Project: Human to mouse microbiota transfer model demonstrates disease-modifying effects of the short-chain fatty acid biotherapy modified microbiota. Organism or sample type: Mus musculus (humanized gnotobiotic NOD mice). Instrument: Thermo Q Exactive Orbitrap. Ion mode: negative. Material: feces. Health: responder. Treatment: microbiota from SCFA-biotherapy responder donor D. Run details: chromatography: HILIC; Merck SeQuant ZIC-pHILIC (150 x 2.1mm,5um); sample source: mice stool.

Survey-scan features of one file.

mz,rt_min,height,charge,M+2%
262.972,17.27,4.0e5,-,-
317.074,17.27,3.7e5,-,-
317.186,17.28,4.5e5,-,-
267.015,17.28,3.4e5,-,-
191.020,17.28,3.2e5,-,-
489.303,17.30,5.9e5,-,-
371.218,17.30,5.6e5,-,-
487.305,17.31,1.5e6,-,-
276.072,17.31,6.8e5,1,-
740.494,17.31,4.4e5,-,-
222.965,17.31,4.1e5,-,-
239.056,17.33,1.9e6,1,-
345.108,17.34,5.6e5,1,-
451.192,17.34,4.8e5,1,-
461.188,17.36,5.2e5,1,-
289.140,17.36,3.0e5,-,-
185.009,17.37,2.6e6,1,-
139.004,17.37,5.2e5,-,-
665.214,17.37,4.9e5,-,-
458.112,17.39,4.9e5,-,-
141.019,17.39,3.1e5,-,-
275.136,17.41,1.1e6,-,-
351.098,17.41,7.5e5,1,-
226.036,17.41,6.6e5,-,-
179.056,17.42,1.0e6,-,-
381.108,17.47,2.8e6,1,6
398.193,17.47,6.5e5,-,-
419.064,17.47,3.1e5,-,-
190.051,17.48,5.0e5,2,-
251.140,17.48,3.5e5,1,-
198.041,17.50,3.9e5,-,-
328.079,17.51,2.9e5,1,-
178.072,17.53,1.8e6,1,-
278.045,17.53,6.2e5,-,-
424.195,17.53,5.3e5,1,-
335.062,17.58,3.0e5,1,-
275.089,17.61,9.4e5,1,-
456.136,17.61,6.2e5,-,-
307.013,17.64,4.3e5,-,-
188.020,17.64,3.5e5,-,-
203.104,17.69,1.2e6,1,-
436.194,17.69,3.5e5,1,-
319.162,17.72,2.6e6,1,3
213.007,17.72,6.5e5,-,-
305.034,17.73,2.3e6,1,4
333.142,17.73,6.5e5,-,-
270.062,17.73,2.8e5,-,-
261.073,17.75,2.9e5,-,-
233.114,17.75,2.8e5,-,-
241.012,17.83,2.6e6,1,-
260.125,17.84,2.9e5,-,-
389.167,17.86,4.7e5,1,-
377.168,17.87,5.4e5,1,-
305.147,17.90,7.3e5,-,-
205.035,17.90,4.7e5,-,-
246.062,17.90,3.4e5,-,-
476.187,17.90,2.8e5,-,-
369.067,17.92,2.3e6,1,4
379.093,17.92,4.8e5,1,-
405.071,17.92,4.5e5,1,-
387.060,17.93,1.2e6,1,7
178.966,17.97,5.4e5,-,-
149.061,17.97,2.9e5,-,-
262.057,17.98,1.6e6,1,-
263.041,17.98,5.5e5,1,-
152.986,17.98,4.5e5,-,-
193.050,17.98,3.8e5,-,-
249.004,18.01,3.3e5,1,-
386.084,18.03,4.0e5,1,10
380.077,18.07,8.4e5,1,5
231.051,18.11,3.5e5,-,-
479.199,18.12,1.3e6,1,5
189.088,18.12,4.1e5,1,-
225.007,18.14,1.9e6,1,5
243.018,18.17,1.9e6,1,5
96.960,18.18,8.9e5,-,-
359.125,18.20,4.7e5,1,-
339.087,18.21,3.8e5,-,-
292.067,18.21,3.4e5,1,-
381.108,18.23,1.1e6,1,7
270.062,18.23,3.0e5,1,-
514.325,18.25,1.0e6,-,-
96.960,18.26,1.2e6,-,-
515.327,18.31,2.8e5,-,-
244.167,18.32,5.1e5,1,-
336.161,18.34,2.0e6,1,-
168.981,18.34,1.7e6,1,-
357.140,18.39,9.6e5,-,-
96.970,18.39,6.4e5,-,-
253.002,18.39,3.9e5,-,-
241.002,18.40,5.9e5,-,-
217.976,18.40,5.6e5,-,-
154.015,18.40,4.0e5,1,-
244.046,18.42,9.8e5,-,-
189.040,18.42,3.6e5,1,-
96.970,18.45,6.5e5,-,-
297.064,18.48,3.2e5,-,-
286.024,18.61,4.8e5,1,-
419.131,18.61,3.8e5,1,-
205.035,18.62,5.7e5,-,-
